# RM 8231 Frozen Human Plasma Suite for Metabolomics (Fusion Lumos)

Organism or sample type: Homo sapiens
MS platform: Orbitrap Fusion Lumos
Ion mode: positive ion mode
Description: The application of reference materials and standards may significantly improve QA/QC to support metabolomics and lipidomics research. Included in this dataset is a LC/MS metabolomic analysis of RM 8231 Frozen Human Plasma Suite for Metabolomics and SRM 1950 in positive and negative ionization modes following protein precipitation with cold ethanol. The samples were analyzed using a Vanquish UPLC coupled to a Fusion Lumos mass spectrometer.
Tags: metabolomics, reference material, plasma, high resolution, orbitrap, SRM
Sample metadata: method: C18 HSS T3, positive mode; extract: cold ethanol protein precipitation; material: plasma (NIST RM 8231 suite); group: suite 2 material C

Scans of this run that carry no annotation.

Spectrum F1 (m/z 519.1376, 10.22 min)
73.046 23
91.057 27
149.044 24
167.054 42
223.062 5
225.042 8
239.094 11
280.261 3
281.051 10
283.029 7
299.061 100
344.975 27
359.027 10
415.036 8

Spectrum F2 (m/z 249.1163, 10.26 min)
56.964 10
84.959 2
89.059 7
100.990 10
119.001 9
126.043 5
139.051 16
145.016 10
152.059 5
161.064 31
163.027 28
174.072 7
181.038 6
183.077 25
189.043 15
196.085 5
205.090 32
207.053 29
218.098 2
227.103 61
233.069 25
249.116 100

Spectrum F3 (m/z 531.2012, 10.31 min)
70.064 18
264.267 4
435.794 3
473.195 42
531.201 100

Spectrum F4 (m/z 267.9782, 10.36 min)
117.056 76
143.072 35
144.044 4
145.051 13
169.051 6
187.062 4
197.973 7
222.980 4
225.967 100
267.978 11

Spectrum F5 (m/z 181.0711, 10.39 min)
56.964 8
65.038 3
84.959 100
102.969 12
108.055 3
121.028 6
124.050 18
138.066 5
142.061 4
149.023 28
163.038 14
167.055 3
181.072 34

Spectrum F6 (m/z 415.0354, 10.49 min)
61.010 4
73.046 68
80.947 4
91.057 100
107.966 4
295.195 4
313.203 16
326.967 7
331.214 9
344.975 100
415.035 21

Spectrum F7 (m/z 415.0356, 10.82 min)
61.010 3
73.046 68
91.057 88
107.966 4
221.107 12
222.110 25
295.194 4
313.203 17
326.967 8
331.215 9
344.975 100
345.023 3
367.183 10
415.035 18

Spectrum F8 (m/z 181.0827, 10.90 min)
56.964 9
84.959 100
102.970 12
121.028 4
124.050 14
138.065 4
142.060 3
149.022 23
163.038 12
167.055 3

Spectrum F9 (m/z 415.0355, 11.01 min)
73.046 73
80.947 3
91.056 96
107.966 4
295.191 3
313.204 18
326.966 8
331.215 6
344.975 100
415.035 22

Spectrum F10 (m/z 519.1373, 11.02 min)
73.046 22
91.057 24
149.044 20
167.054 45
223.063 4
225.042 7
239.094 8
281.051 13
283.030 7
299.060 100
344.975 25
359.027 10
415.035 9

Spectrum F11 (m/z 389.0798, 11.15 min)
56.964 28
91.057 6
188.037 73
206.026 3
206.048 79
214.017 3
224.058 11
232.027 20
250.038 100
264.053 3
268.048 69
286.055 3
287.007 4
357.069 3
389.079 9

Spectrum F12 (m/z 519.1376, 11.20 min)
73.046 23
91.057 23
149.044 20
167.054 45
223.062 6
225.042 9
239.094 9
262.252 3
281.051 12
283.029 7
299.060 100
344.975 26
359.027 8
415.035 9

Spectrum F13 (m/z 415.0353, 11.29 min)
61.010 4
73.046 71
91.057 99
107.966 4
295.194 5
313.204 22
326.965 9
331.215 8
344.975 100
415.035 19

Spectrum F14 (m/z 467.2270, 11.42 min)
80.947 8
107.966 18
181.206 6
356.219 6
449.218 9
467.226 100

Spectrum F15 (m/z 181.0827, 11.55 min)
56.964 9
84.959 100
102.969 12
121.028 4
124.050 10
138.065 3
149.023 21
163.038 11

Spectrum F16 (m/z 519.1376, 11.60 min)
73.046 22
91.057 25
107.966 4
149.044 20
167.054 42
225.042 6
239.094 11
280.262 3
281.051 11
283.029 9
299.060 100
344.975 22
359.027 7
415.035 9

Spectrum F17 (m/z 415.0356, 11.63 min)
61.010 4
73.046 68
91.056 94
107.966 6
295.195 3
313.204 17
326.965 8
331.214 8
344.975 100
415.035 19

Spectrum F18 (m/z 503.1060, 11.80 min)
73.046 38
91.057 49
104.976 5
107.966 24
149.044 41
150.045 14
167.055 83
168.055 26
239.094 15
240.094 13
281.051 12
282.050 12
283.029 7
284.029 6
299.061 76
300.061 100
303.734 5
344.974 20
345.976 39
360.028 18
415.036 8
416.036 24

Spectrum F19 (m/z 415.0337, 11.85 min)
73.046 73
91.057 89
107.966 5
313.204 12
326.966 6
331.215 7
344.975 100
345.024 3
415.036 21

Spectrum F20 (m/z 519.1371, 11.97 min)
73.046 21
91.057 23
107.966 4
149.044 20
167.054 43
181.070 4
223.063 3
225.042 8
239.094 8
281.050 12
283.029 7
299.061 100
344.975 24
359.028 9
415.036 10

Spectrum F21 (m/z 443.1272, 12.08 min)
62.981 8
104.991 21
118.971 41
131.978 5
148.981 7
159.002 8
178.992 21
221.002 8
267.096 100
281.111 21
309.106 9
443.127 10

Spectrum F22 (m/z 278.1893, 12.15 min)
186.127 4
200.143 2
201.150 3
234.127 29
248.142 2
249.150 24
278.189 100

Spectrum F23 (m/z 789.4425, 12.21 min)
50.009 4
57.030 4
70.065 6
103.143 5
164.920 5
184.072 11
240.995 4
402.152 5
789.443 100

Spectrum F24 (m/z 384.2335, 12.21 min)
120.080 4
158.117 10
210.036 8
221.106 21
253.078 100
279.094 19

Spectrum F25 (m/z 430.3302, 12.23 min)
73.046 23
74.046 3
91.057 24
92.056 3
98.983 5
123.041 2
142.938 28
149.044 6
150.044 2
167.054 12
168.055 4
209.784 2
225.042 3
226.046 2
325.943 2
325.986 3
343.995 2
344.977 3
359.027 6
360.027 13
361.026 6
430.330 100

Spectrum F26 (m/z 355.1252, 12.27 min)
73.046 16
84.080 15
85.084 5
91.057 24
210.036 18
211.040 40
211.060 7
221.107 11
222.110 32
248.125 6
253.079 22
254.082 85
268.978 4
279.109 7
280.097 19
285.009 17
323.099 18
355.129 100

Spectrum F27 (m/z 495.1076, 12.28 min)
142.937 100
145.100 3
255.210 3
397.141 7

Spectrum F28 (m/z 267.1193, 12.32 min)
55.018 3
197.107 20
198.091 3
211.122 6
212.094 5
225.102 100
239.117 30

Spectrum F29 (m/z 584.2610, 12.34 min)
225.101 24
227.117 9
239.117 8
241.133 8
253.132 17
267.112 29
271.107 15
282.111 6
283.107 10
285.122 68
286.129 21
287.138 14
297.122 15
298.129 21
299.138 100
300.145 29
511.228 5
525.245 6
540.267 6
568.244 7
569.237 7
584.261 24

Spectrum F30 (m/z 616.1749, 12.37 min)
299.138 4
499.152 18
557.161 6
558.165 100

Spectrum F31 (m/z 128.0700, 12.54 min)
55.054 4
70.065 100
82.064 9
83.072 5
100.075 67
102.046 4
128.070 10

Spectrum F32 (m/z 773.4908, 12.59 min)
60.080 4
86.096 13
124.999 6
184.072 86
185.076 16
398.240 100
398.300 4

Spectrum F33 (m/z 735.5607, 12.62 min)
60.080 4
86.096 16
87.099 4
124.999 8
184.073 100
185.076 39
186.077 29
187.080 4

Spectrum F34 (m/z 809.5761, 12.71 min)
60.080 5
86.096 19
87.099 5
124.999 11
184.073 100
185.076 34
186.077 23

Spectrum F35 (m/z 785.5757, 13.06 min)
60.080 4
86.096 15
87.099 4
124.999 9
184.073 100
185.076 30
186.077 21

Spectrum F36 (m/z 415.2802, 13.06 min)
73.046 68
82.078 5
91.057 100
326.966 9
344.975 82
345.976 17

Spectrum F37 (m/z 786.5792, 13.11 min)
60.080 4
86.096 18
87.099 5
104.106 3
124.999 9
184.073 100
185.076 34
186.077 32
187.080 7

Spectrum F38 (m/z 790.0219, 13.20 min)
60.080 3
86.096 14
124.999 9
184.073 100
185.076 15

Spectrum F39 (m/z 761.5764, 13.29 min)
60.080 4
86.096 16
87.099 5
124.999 9
184.073 100
185.076 36
186.077 27
187.080 3

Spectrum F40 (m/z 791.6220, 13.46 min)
60.080 4
71.073 3
81.070 3
86.096 28
87.099 5
95.085 5
104.106 5
124.999 13
163.015 3
184.073 100
185.076 23
186.077 18
502.324 6

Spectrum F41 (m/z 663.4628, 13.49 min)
86.096 7
112.856 2
133.893 2
170.901 2
184.072 12
202.120 2
304.948 3
344.980 3
383.138 7
439.202 8
484.942 3
495.265 11
501.777 4
551.328 3
663.462 100

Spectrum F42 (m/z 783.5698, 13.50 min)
60.080 3
86.096 16
124.999 7
146.981 5
184.073 100
185.076 13

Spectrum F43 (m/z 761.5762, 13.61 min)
60.080 4
86.096 15
87.099 5
124.999 8
184.073 100
185.076 37
186.077 28
187.080 3

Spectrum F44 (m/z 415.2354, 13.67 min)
56.964 6
73.046 9
91.057 16
112.990 3
131.001 3
149.012 3
295.194 8
296.198 23
313.203 23
314.207 100
328.221 4
331.214 12
332.217 54
344.974 4
345.976 11
346.235 4
346.973 3
370.234 6

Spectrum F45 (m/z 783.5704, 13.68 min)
60.080 4
86.096 15
124.999 9
184.073 100
185.076 14

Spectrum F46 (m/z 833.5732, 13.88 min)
56.049 4
67.054 4
71.072 11
86.096 81
124.999 4
146.981 75
184.073 52
185.076 5
610.592 7
650.582 100
774.574 24

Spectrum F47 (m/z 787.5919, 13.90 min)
60.080 4
86.096 16
87.099 4
124.999 9
184.073 100
185.076 31
186.077 22

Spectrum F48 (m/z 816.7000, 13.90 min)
60.080 3
86.096 17
104.106 3
124.999 10
184.073 100
185.076 13
186.077 4

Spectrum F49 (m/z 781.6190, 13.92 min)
60.080 3
86.096 19
124.999 8
146.981 15
184.073 100
598.490 4

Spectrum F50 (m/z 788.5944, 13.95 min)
60.080 4
86.096 15
124.999 9
184.073 100
185.076 12
186.077 12

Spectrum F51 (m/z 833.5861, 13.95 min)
60.080 4
71.072 7
86.096 46
124.999 8
146.981 27
184.073 100
185.076 10
650.582 36
774.573 7

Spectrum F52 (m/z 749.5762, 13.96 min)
60.080 4
81.069 3
86.096 15
87.099 5
124.999 8
146.981 30
184.073 100
185.076 38
186.077 28
187.080 3
625.509 5

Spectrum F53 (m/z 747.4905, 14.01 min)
86.096 10
124.999 6
146.981 22
184.073 100
185.076 14
623.502 4

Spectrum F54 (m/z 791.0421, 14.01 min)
60.080 4
86.096 18
124.999 10
184.073 100
185.076 4

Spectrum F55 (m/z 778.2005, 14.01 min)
86.096 17
124.999 8
146.981 5
184.072 100
185.076 5
225.181 3
286.802 4
402.402 4
513.337 4

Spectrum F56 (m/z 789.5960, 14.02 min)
60.080 3
86.096 17
124.999 9
184.073 100
185.076 22
186.077 15
187.080 4

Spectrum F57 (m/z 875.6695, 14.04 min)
60.080 3
86.096 17
124.999 10
184.073 100
185.076 11

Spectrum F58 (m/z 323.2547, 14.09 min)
56.964 100
70.980 6
74.975 3
81.069 4
92.985 11
95.085 5
309.171 3
323.259 13

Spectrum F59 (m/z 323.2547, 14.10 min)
56.964 100
92.985 11
120.123 5
178.278 13

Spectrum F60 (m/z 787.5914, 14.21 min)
60.080 5
86.096 18
87.099 5
124.999 10
184.073 100
185.076 33
186.077 23
